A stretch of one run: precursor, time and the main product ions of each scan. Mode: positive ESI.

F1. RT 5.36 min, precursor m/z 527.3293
381.2595 100
211.1349 44
357.1878 39
382.2544 17
187.0621 14
260.1671 11
205.1933 9
268.1751 9
289.1650 8
297.0986 8
383.2731 8
329.1547 8
105.0759 8
132.9826 8
183.0795 8
284.1683 8
212.1437 8
334.1577 8
374.1461 7
395.3486 7
170.0470 7
254.1467 7

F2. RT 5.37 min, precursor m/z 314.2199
186.0564 100
175.0654 97
170.0982 87
312.2183 79
168.0841 57
188.0708 54
171.1015 46
146.0643 31
159.0710 28
268.2064 28
187.0595 27
184.0868 26
93.0717 23
297.1940 23
296.3191 22
203.0533 20
200.0742 20
185.0850 18
147.0776 18
216.1087 17
205.0381 16
182.0976 16

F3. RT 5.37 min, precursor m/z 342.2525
159.0714 100
172.0793 64
175.0623 46
296.3000 42
160.0709 35
146.0566 27
186.0936 27
244.1335 27
147.0674 25
133.0855 22
158.0642 22
189.0963 21
238.1287 20
301.1555 20
202.0867 20
239.2119 20
188.0728 19
303.2053 19
325.2346 19
187.0944 18
240.0901 18
162.0639 17

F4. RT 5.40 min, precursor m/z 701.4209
701.4134 100
409.2902 73
315.1052 61
555.3579 30
410.2956 23
503.2449 20
316.1111 18
169.0470 13
556.3538 13
245.1235 10
239.1625 9
411.2776 8
333.1097 7
253.0605 7
307.0240 7
359.1829 6
406.2845 6
212.1354 6
314.1910 6
393.1084 6
156.0750 6
237.0675 6

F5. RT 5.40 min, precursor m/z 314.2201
175.0629 100
188.0729 52
312.2229 50
186.0577 46
296.3299 32
174.0505 31
260.0539 26
202.0915 25
146.0604 23
184.0726 23
245.1035 23
147.0652 20
185.0771 16
198.0884 15
159.0664 15
233.0802 15
156.0750 15
189.0803 15
296.1982 14
172.0811 13
183.0678 13
176.0672 13

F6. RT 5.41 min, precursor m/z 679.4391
153.1297 100
181.1606 88
199.1709 86
171.1401 81
163.1487 59
135.1167 23
293.1214 21
239.0968 19
154.1354 17
189.1531 13
201.0817 12
111.0467 12
164.1554 12
107.0863 12
182.1641 10
200.1752 10
111.1198 9
85.0284 8
154.0590 8
123.1165 7
101.0640 7
171.0676 7

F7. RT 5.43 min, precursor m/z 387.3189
324.3239 100
135.1172 47
163.1454 37
385.2925 27
153.1293 26
97.0605 23
181.1585 23
325.3278 20
125.0984 17
79.0575 16
87.0836 12
136.1098 12
108.0895 11
93.0703 11
229.1749 11
273.2506 11
326.3476 10
364.2377 10
111.1189 10
167.0265 9
73.0173 9
133.0780 9

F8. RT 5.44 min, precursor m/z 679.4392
153.1288 100
171.1400 99
181.1596 97
199.1698 64
163.1485 47
135.1169 25
239.0940 20
293.1225 15
275.1130 15
200.1742 13
107.0862 11
189.1482 11
182.1635 10
217.1792 9
201.0738 9
85.0269 9
164.1534 8
153.0548 7
257.1017 6
147.0660 6
111.0501 6
111.1161 6

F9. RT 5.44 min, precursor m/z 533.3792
153.1270 100
135.1172 40
163.1475 27
161.1300 24
179.1432 20
129.0947 17
181.1617 17
199.1725 17
171.1346 15
531.3748 14
172.1395 13
111.0867 12
93.0679 9
95.0932 9
137.1354 9
96.0903 8
164.1476 8
198.1869 8
241.1873 7
138.0466 7
136.1172 7
240.1293 7

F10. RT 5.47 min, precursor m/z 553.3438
407.2772 100
211.1286 70
357.1889 65
408.2710 31
303.2165 17
383.1993 17
212.1315 15
254.0554 15
215.0700 14
409.2736 14
246.1727 12
385.2372 12
551.3333 12
153.1191 12
147.1139 11
272.1879 10
425.2198 10
358.1960 9
410.2774 9
386.2137 9

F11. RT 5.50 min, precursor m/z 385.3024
324.3273 100
325.3304 24
95.0868 14
93.0679 10
153.1345 9
326.3341 9
81.0648 8
111.1187 7
253.7497 7
177.0661 6
155.1257 6
322.3175 5
129.1006 5
199.1748 5
291.1400 4
368.3847 4
324.1768 4
260.1662 4
278.1714 4

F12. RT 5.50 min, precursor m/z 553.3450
211.1317 100
357.1873 92
407.2740 91
409.2849 29
408.2800 25
237.1432 19
286.1802 19
169.0505 18
551.3711 18
187.0583 13
209.1191 13
213.1479 13
274.1848 12
358.1857 12
449.6791 11
172.1475 11
459.3407 11
497.8615 11
189.0606 10
327.2021 10
273.1552 10
397.2887 10

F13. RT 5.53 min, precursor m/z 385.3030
324.3250 100
325.3316 27
383.2371 8
123.1172 5
121.1028 5
135.1189 5
214.1563 5
382.3456 5
151.1219 4
326.3316 4
133.0999 4
179.1498 4
97.0673 4
343.2362 4
244.1759 4
98.9667 4
67.0552 3
137.1498 3
187.0329 3
270.1928 3

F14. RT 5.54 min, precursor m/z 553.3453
211.1310 100
357.1897 96
407.2695 58
358.1894 42
408.2852 28
532.9337 22
270.1404 18
541.4876 18
389.2626 17
296.1977 16
495.0500 16
391.1638 14
219.1353 13
297.2341 12
305.2169 12
271.0421 11
293.1123 10
309.2053 10
212.1350 10
339.2917 10
381.2681 10
409.3035 10

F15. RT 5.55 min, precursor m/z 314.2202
314.2188 100
188.0751 23
175.0626 21
147.0671 13
200.0721 13
186.0539 11
109.1056 9
187.0742 9
174.0664 8
176.0741 8
121.0467 8
146.0584 8
190.1755 8
312.1799 8
162.0960 7
198.1329 7
261.1853 7
228.1433 7
189.0766 6
201.0957 6
105.1149 6
301.0774 6

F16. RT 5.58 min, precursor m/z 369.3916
324.3268 100
325.3368 26
369.3866 11
142.1666 5
309.2552 5
228.1822 5
224.1180 5
311.2603 5
100.1115 5
169.1919 5
187.0158 4
193.0698 4
283.2663 4
352.2823 3

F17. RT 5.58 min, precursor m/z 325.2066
159.0700 100
184.0771 60
185.0841 59
289.2081 41
98.9796 38
120.0532 37
188.0720 34
190.0264 30
203.0985 30
130.0877 29
221.0654 28
179.0739 27
186.0963 25
287.1306 25
203.0349 25
186.2234 24
219.1741 24
215.0604 22
221.1412 22
117.0620 21
209.0459 21
173.0943 20

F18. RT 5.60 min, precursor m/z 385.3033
324.3268 100
325.3275 33
153.1284 13
161.1314 12
135.1148 7
93.0695 7
95.0842 7
179.1412 6
69.0742 6
83.0857 5
286.1692 4
137.1343 4
326.3308 3
107.0843 3
218.2401 3
111.1186 3
133.1144 3
154.1296 3
115.0771 3

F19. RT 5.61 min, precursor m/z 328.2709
326.2498 100
159.0689 49
185.0879 35
184.0793 27
172.0730 24
160.0701 15
326.3806 11
182.0914 11
271.1256 11
270.2028 10
221.1215 9
305.1161 9
313.2528 9
187.0936 8
266.1112 8
289.1205 8
135.1074 7
198.0876 7
229.0392 7
253.1103 7
250.1175 7
202.1089 7

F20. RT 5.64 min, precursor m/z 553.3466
357.1902 100
211.1311 66
409.2910 47
407.2741 34
408.2845 22
383.2028 16
358.1844 13
187.0564 12
253.1340 11
237.1422 10
109.1054 9
135.1148 9
184.1324 9
359.1816 8
451.2210 8
245.1425 8
425.1753 7
185.0157 7
270.1819 7
284.1027 7
221.1026 6
239.0828 6

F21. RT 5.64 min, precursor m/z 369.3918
324.3232 100
325.3269 49
326.3177 12
283.2628 11
83.0857 11
195.0314 8
310.3153 8
245.1825 8
99.1124 7
302.6826 6
159.0749 6
323.2591 5
142.1614 5
175.0615 5
333.1667 5

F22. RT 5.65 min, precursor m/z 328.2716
326.2458 100
159.0706 40
184.0776 23
172.0792 18
185.0811 17
198.0903 15
326.3672 13
213.1105 10
237.1059 10
186.0889 10
189.0341 10
211.1424 10
86.0337 9
195.0670 9
160.0690 8
203.0978 8
186.2228 7
163.1524 7
221.1026 7
215.0690 6
326.0775 6
177.0405 6

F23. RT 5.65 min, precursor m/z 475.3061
251.0473 100
307.1112 82
363.1772 33
252.0493 12
175.0194 12
364.1731 12
187.1024 9
301.1764 8
325.1139 8
135.1148 7
344.1573 7
359.2299 7
419.2242 7
286.2016 7
259.1595 6
473.3387 6
147.1287 5
273.1129 5
308.1167 5
403.0774 5

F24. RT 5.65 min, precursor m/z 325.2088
185.0817 100
184.0763 65
200.2105 48
288.1675 36
159.0712 35
289.2289 33
146.0252 32
109.1054 31
271.1307 31
275.2660 30
120.0500 27
198.0966 27
269.1247 27
322.2605 27
323.2477 26
160.0652 25
170.0546 25
203.0615 22
235.0981 21
172.0805 20

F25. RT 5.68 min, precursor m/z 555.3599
409.2979 100
211.1297 68
553.3293 55
410.2952 46
357.1869 37
239.1582 29
237.1475 25
358.1806 24
385.2131 22
383.2047 21
187.0584 15
270.1826 14
221.1506 14
212.1351 13
407.2618 13
438.2189 12
267.1944 11
437.2251 11
323.2485 10
313.1354 10
362.2939 10
384.2988 10

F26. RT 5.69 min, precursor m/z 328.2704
326.2492 100
159.0672 25
184.0794 22
172.0739 16
185.0832 15
186.0928 11
242.1584 8
168.0826 7
173.0822 7
212.1031 7
326.3792 7
183.0706 5
173.0158 5
284.3076 4
213.0738 4
245.1066 4
299.2003 4
228.1435 4
321.1890 4
171.0707 4
187.0976 4
198.0882 4

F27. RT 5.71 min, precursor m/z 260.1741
175.0636 100
188.0736 47
146.0568 25
147.0698 21
186.0617 16
109.1060 13
161.0433 11
119.0777 9
176.0709 9
244.1707 9
230.1704 8
245.1817 8
251.1179 8
117.0691 8
200.0673 8
258.1523 8
161.1404 8

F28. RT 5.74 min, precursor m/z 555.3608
409.2928 100
211.1297 69
357.1898 58
385.2172 33
239.1649 31
553.3404 26
410.2951 16
437.2184 15
358.1857 15
169.0430 13
212.1450 10
188.0636 10
158.0804 8
187.0595 8
411.2241 8
102.0921 8
150.0665 8
267.1952 8
287.1646 8
486.2136 8
203.0989 8
281.1788 8

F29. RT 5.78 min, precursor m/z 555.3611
409.2934 100
211.1331 85
357.1871 78
385.2170 39
239.1587 30
410.3009 27
411.2060 17
358.2010 16
553.3748 13
273.1351 11
537.3438 11
286.1812 10
237.1167 9
242.1786 9
281.1677 9
438.2115 9
213.0835 8
270.1830 8
301.1030 8
250.1589 8
287.1633 8
338.3186 8

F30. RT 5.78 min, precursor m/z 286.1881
286.1857 100
186.0587 84
175.0653 42
188.0736 40
146.0589 15
201.0789 13
187.0665 11
237.1658 8
189.0836 8
212.0983 8
233.0804 8
284.2937 8
160.0739 7
238.1386 7
176.0692 7
192.0543 6
202.0826 6
225.1595 6
147.0712 6
200.1211 6
158.0562 6
162.0585 5

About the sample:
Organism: Pseudomonas aeruginosa
Mass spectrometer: microTOF LC
Strain: PA14
Genotype: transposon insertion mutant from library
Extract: ethyl acetate/methanol
Project: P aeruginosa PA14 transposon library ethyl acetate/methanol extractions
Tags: proteomics
